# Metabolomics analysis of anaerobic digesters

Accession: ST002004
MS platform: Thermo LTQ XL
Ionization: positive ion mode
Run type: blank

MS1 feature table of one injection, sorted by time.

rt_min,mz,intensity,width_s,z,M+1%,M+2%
12.68,324.061,1.9e4,21,-,-,-
12.68,463.302,1.0e4,11,-,-,-
12.70,167.110,8.9e3,7,-,-,-
12.71,274.274,1.1e4,10,-,-,-
12.71,158.985,6.6e3,13,-,-,-
12.73,200.019,8.4e3,12,-,-,-
12.73,104.992,7.6e3,20,-,-,-
12.74,268.098,2.8e4,4,-,-,-
12.74,611.355,2.3e4,8,-,-,-
12.74,553.208,1.2e4,5,-,-,-
12.74,60.057,1.1e4,45,-,-,-
12.74,286.083,6.8e3,6,-,-,-
12.76,286.128,1.7e4,28,-,-,-
12.76,269.102,1.1e4,15,-,-,-
12.76,267.172,9.1e3,6,-,-,-
12.77,289.113,1.8e4,7,-,-,-
12.77,98.975,8.5e3,12,-,-,-
12.79,306.263,9.7e3,14,-,-,-
12.79,269.098,9.0e3,19,-,-,-
12.79,382.028,7.7e3,9,-,-,-
12.80,370.295,1.2e4,25,-,-,-
12.80,611.173,7.7e3,10,-,-,-
12.82,243.287,1.3e4,26,-,-,-
12.82,214.083,1.1e4,29,-,-,-
12.82,146.099,1.1e4,21,-,-,-
12.82,179.128,7.7e3,14,-,-,-
12.82,373.017,7.4e3,5,-,-,-
12.82,60.349,7.0e3,5,-,-,-
12.82,213.934,6.5e3,8,-,-,-
12.83,268.097,4.4e4,16,-,-,-
12.83,146.093,2.2e4,4,-,-,-
12.83,105.042,1.6e4,18,-,-,-
12.83,124.095,1.5e4,7,-,-,-
12.83,324.079,1.3e4,18,-,-,-
12.83,321.131,9.8e3,12,-,-,-
12.83,270.094,8.4e3,21,-,-,-
12.83,268.091,7.2e3,11,-,-,-
12.85,286.107,4.8e4,21,-,-,-
12.85,200.026,8.3e3,21,-,-,-
12.86,324.063,2.1e4,15,-,-,-
12.86,79.990,1.8e4,12,-,-,-
12.88,81.987,8.3e4,127,-,-,-
12.88,467.621,6.0e3,5,-,-,-
12.89,60.045,9.0e3,10,-,-,-
12.89,256.965,7.9e3,10,-,-,-
12.91,286.100,2.0e4,27,-,-,-
12.91,411.322,8.0e3,14,-,-,-
12.91,182.031,6.5e3,6,-,-,-
12.92,165.109,2.0e5,24,-,-,-
12.92,288.117,2.8e4,37,-,-,-
12.92,164.103,2.0e4,12,-,-,-
12.92,286.129,1.9e4,11,-,-,-
12.92,174.886,7.1e3,6,-,-,-
12.92,79.991,6.9e3,5,-,-,-
12.94,164.106,6.9e4,12,-,-,-
12.94,83.060,9.0e3,10,-,-,-
12.95,178.125,3.4e4,4,-,-,-
12.95,286.083,9.9e3,6,-,-,-
12.97,463.302,1.3e4,9,-,-,-
12.97,59.061,1.1e4,5,-,-,-
12.97,252.939,7.9e3,6,-,-,-
12.97,255.989,5.7e3,4,-,-,-
12.98,391.224,7.2e3,9,-,-,-
12.99,98.975,9.9e3,7,-,-,-
13.01,158.996,7.1e4,54,-,-,-
13.01,164.114,3.2e4,5,-,-,-
13.01,286.183,9.2e3,14,-,-,-
13.01,60.349,9.0e3,9,-,-,-
13.02,165.109,2.0e5,5,-,-,-
13.02,192.141,1.0e5,234,-,-,-
13.02,655.382,9.6e3,21,-,-,-
13.04,370.295,1.2e4,16,-,-,-
13.04,198.950,1.1e4,16,-,-,-
13.05,455.346,1.7e4,8,-,-,-
13.05,105.042,8.3e3,8,-,-,-
13.07,77.071,1.8e4,9,-,-,-
13.07,324.076,1.5e4,19,-,-,-
13.07,98.000,8.4e3,11,-,-,-
13.07,590.424,8.3e3,20,-,-,-
13.08,166.113,1.3e4,37,-,-,-
13.08,153.089,8.3e3,4,-,-,-
13.08,267.172,6.9e3,11,-,-,-
13.08,139.914,5.9e3,9,-,-,-
13.10,136.940,3.7e5,8,-,-,-
13.10,112.896,3.6e4,11,-,-,-
13.11,74.096,1.5e5,100,-,-,-
13.11,224.128,1.4e4,28,-,-,-
13.11,274.274,9.3e3,16,-,-,-
13.11,182.031,7.0e3,7,-,-,-
13.13,64.015,2.0e5,109,-,-,-
13.13,164.106,5.1e4,8,-,-,-
13.13,289.113,1.3e4,12,-,-,-
13.13,69.044,6.3e3,9,-,-,-
13.14,326.068,5.3e4,11,-,-,-
13.14,164.140,1.6e4,21,-,-,-
13.14,164.080,1.5e4,17,-,-,-
13.14,114.892,1.4e4,36,-,-,-
13.14,391.224,1.0e4,12,-,-,-
13.14,310.092,7.6e3,11,-,-,-
13.14,406.202,6.3e3,11,-,-,-
